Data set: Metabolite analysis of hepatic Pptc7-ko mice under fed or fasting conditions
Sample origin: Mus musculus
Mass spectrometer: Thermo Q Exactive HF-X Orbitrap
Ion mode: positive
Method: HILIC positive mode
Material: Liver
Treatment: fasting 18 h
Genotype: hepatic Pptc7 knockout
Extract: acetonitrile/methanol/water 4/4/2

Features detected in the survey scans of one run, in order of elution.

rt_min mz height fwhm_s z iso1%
9.90 416.263 5.2e5 6 1 24
9.90 291.104 5.0e5 6 - -
9.90 708.512 3.5e5 16 - -
9.90 368.206 3.3e5 7 - -
9.90 366.191 3.1e5 8 1 31
9.90 284.146 2.9e5 6 - -
9.90 113.107 2.9e5 37 - -
9.90 262.439 2.8e5 5 - -
9.91 974.288 1.2e6 3 1 41
9.91 144.982 1.1e6 7 1 5
9.91 124.087 8.0e5 11 - -
9.91 261.144 6.3e5 5 - -
9.91 100.087 5.5e5 3 - -
9.91 130.159 3.4e5 37 - -
9.91 421.167 2.8e5 5 - -
9.92 950.288 1.2e6 3 1 37
9.92 377.141 3.4e5 6 - -
9.93 972.271 3.8e5 3 1 34
9.96 948.272 6.1e5 5 1 40
9.96 111.055 3.1e5 15 - -
9.97 247.057 1.5e6 4 1 10
9.97 359.103 1.5e6 4 1 16
9.97 186.112 1.4e6 7 1 11
9.97 102.092 5.4e5 6 - -
9.97 360.237 4.7e5 10 - -
9.97 191.040 3.9e5 3 - -
9.97 269.039 3.2e5 5 - -
9.97 74.061 3.1e5 37 - -
9.98 356.206 2.8e6 4 1 19
9.98 148.097 2.1e6 4 1 6
9.98 808.145 1.9e6 3 1 29
9.98 132.077 1.5e6 3 - -
9.98 157.061 1.2e6 13 1 7
9.98 289.089 1.0e6 3 - -
9.98 333.115 9.0e5 5 1 12
9.98 241.029 7.3e5 6 - -
9.98 302.141 4.7e5 3 - -
9.98 230.247 4.7e5 28 - -
9.98 381.085 4.7e5 3 - -
9.98 414.248 4.2e5 4 1 30
9.99 136.062 2.9e6 6 1 5
9.99 211.105 1.7e6 4 1 8
9.99 588.109 1.7e6 4 1 20
9.99 315.108 7.9e5 3 - -
9.99 922.256 6.6e5 4 1 47
9.99 84.081 5.9e5 4 - -
9.99 830.127 5.8e5 3 1 38
9.99 610.091 3.8e5 4 1 19
9.99 126.091 3.6e5 4 - -
9.99 117.066 3.6e5 3 - -
9.99 120.048 3.0e5 11 - -
10.00 100.076 6.1e5 5 - -
10.00 100.087 5.4e5 5 - -
10.01 232.154 3.0e6 6 1 11
10.01 241.154 5.1e5 24 1 14
10.01 183.043 4.9e5 4 - -
10.02 143.081 1.8e6 6 - -
10.02 248.185 7.1e5 6 1 14
10.02 768.531 4.8e5 9 1 47
10.02 129.102 3.3e5 28 - -
10.03 274.273 7.3e5 28 - -
10.03 116.107 4.4e5 33 - -
10.03 101.071 4.1e5 27 - -
10.04 102.092 1.4e6 6 1 5
10.04 190.118 1.3e6 4 - -
10.04 164.074 1.2e6 6 1 9
10.04 305.046 9.8e5 4 - -
10.04 147.047 9.7e5 6 1 10
10.04 368.094 6.3e5 5 - -
10.04 118.123 4.4e5 37 - -
10.04 288.289 4.1e5 32 1 23
10.05 169.985 1.6e6 4 - -
10.05 828.549 4.7e5 6 - -
10.05 211.012 3.9e5 8 - -
10.05 111.092 3.5e5 40 - -
10.05 420.014 3.0e5 3 - -
10.05 805.552 2.8e5 2 - -
10.06 161.092 2.6e6 3 - -
10.06 108.011 1.6e6 3 - -
10.06 144.065 2.9e5 6 - -
10.07 104.071 2.9e6 11 - -
10.07 134.081 2.5e6 4 - -
10.07 189.030 8.2e5 6 - -
10.07 127.050 5.0e5 3 - -
10.07 413.997 4.2e5 8 - -
10.08 773.076 3.2e6 7 1 21
10.08 246.021 9.9e5 6 - -
10.08 648.062 7.9e5 7 - -
10.08 163.977 4.8e5 11 - -
10.08 824.590 3.5e5 4 - -
10.09 398.032 2.9e6 7 1 12
10.09 354.078 4.2e5 2 - -
10.10 330.009 4.5e5 5 - -
10.10 699.577 4.1e5 5 - -
10.10 273.018 3.9e5 8 - -
10.11 518.091 2.6e6 5 1 12
10.11 125.677 1.2e6 6 - -
10.11 126.369 1.2e6 4 - -
10.11 775.072 9.0e5 7 - -
10.11 689.586 8.2e5 4 - -
10.11 939.614 6.5e5 4 - -
10.11 630.074 6.3e5 4 - -
10.11 768.119 5.9e5 2 1 72
10.11 814.102 5.4e5 5 2 133
10.11 80.964 5.0e5 6 - -
10.12 204.176 6.7e5 12 - -
10.12 168.048 5.2e5 6 - -
10.12 204.275 4.1e5 10 - -
10.12 100.112 3.3e5 6 - -
10.13 127.019 3.0e6 6 - -
10.13 813.602 1.2e6 4 1 59
10.13 697.100 9.9e5 4 - -
10.13 688.586 9.6e5 5 - -
10.13 332.144 9.5e5 4 - -
10.13 393.077 8.3e5 5 - -
10.13 876.609 6.2e5 4 - -
10.13 938.615 5.3e5 4 - -
10.13 947.128 5.1e5 3 - -
10.13 884.623 4.8e5 3 1 70
10.13 400.028 4.7e5 7 - -
10.13 505.057 4.4e5 5 - -
10.14 689.088 3.5e5 4 - -
10.15 203.936 1.5e6 7 - -
10.15 149.038 7.5e5 7 - -
10.15 168.045 5.0e5 6 - -
10.16 407.238 3.0e6 3 1 20
10.16 125.929 1.7e6 3 - -
10.16 350.101 1.7e6 3 - -
10.16 788.131 8.3e5 2 - -
10.17 663.118 1.3e6 2 - -
10.17 413.089 1.0e6 5 - -
10.17 538.103 4.1e5 2 - -
10.18 145.049 2.9e6 11 - -
10.18 144.102 2.7e6 12 - -
10.18 204.838 2.0e6 4 - -
10.18 282.100 6.2e5 10 - -
10.18 560.085 5.9e5 4 - -
10.18 372.083 3.9e5 2 - -
10.19 203.411 2.0e6 4 - -
10.19 168.032 1.7e6 5 - -
10.19 866.193 4.7e5 3 - -
10.20 169.986 3.2e6 2 - -
10.20 310.056 3.1e6 5 1 11
10.20 126.055 1.4e6 11 - -
10.20 596.076 9.4e5 4 - -
10.20 185.960 6.1e5 2 - -
10.20 861.160 5.7e5 3 - -
10.20 205.618 4.1e5 4 - -
10.20 202.643 4.0e5 4 - -
10.21 270.064 3.3e6 5 1 11
10.21 203.933 3.1e6 5 - -
10.21 204.310 2.6e6 4 - -
10.21 575.141 1.4e6 4 - -
10.21 367.149 1.4e6 4 - -
10.21 148.097 6.9e5 5 - -
10.22 161.092 8.4e5 4 - -
10.22 252.053 4.7e5 5 - -
10.23 259.092 2.2e6 2 - -
10.23 346.222 1.4e6 7 - -
10.23 780.550 4.4e5 6 - -
10.23 332.038 4.4e5 3 - -
10.23 182.031 3.6e5 21 - -
10.23 305.303 3.0e5 12 - -
10.24 140.002 5.2e5 24 - -
10.24 407.110 3.1e5 4 - -
10.24 167.154 2.8e5 24 - -
10.25 134.117 2.3e6 8 - -
10.25 102.092 1.6e6 6 - -
10.25 104.993 1.3e6 21 - -
10.25 225.207 8.0e5 19 - -
10.25 86.097 7.1e5 18 - -
10.25 146.019 6.3e5 15 - -
10.25 118.123 5.6e5 17 - -
10.25 130.159 4.5e5 16 - -
10.25 270.131 4.3e5 4 - -
10.25 97.076 4.1e5 12 - -
10.25 167.073 3.0e5 14 - -
10.26 165.051 1.5e6 19 - -
10.26 542.067 1.1e6 5 - -
10.26 140.068 9.9e5 26 - -
10.26 144.982 4.3e5 13 - -
10.27 222.054 1.1e6 18 - -
10.27 852.179 1.0e6 4 1 37
10.27 222.004 5.5e5 7 - -
10.27 680.479 3.8e5 24 - -
10.27 189.076 3.1e5 6 - -
10.28 663.453 2.6e6 28 1 45
10.28 249.146 7.5e5 5 - -
10.28 121.105 7.2e5 9 - -
10.28 206.077 3.3e5 14 - -
10.29 86.060 2.9e6 9 - -
10.29 133.069 2.8e6 5 1 13
10.29 372.083 1.3e6 4 1 19
10.29 203.139 4.4e5 5 - -
10.29 68.050 3.0e5 4 - -
10.29 247.894 2.9e5 4 - -
10.30 360.200 8.5e5 4 1 30
10.30 114.055 6.1e5 4 - -
10.30 178.107 5.2e5 4 - -
10.30 176.128 5.1e5 10 - -
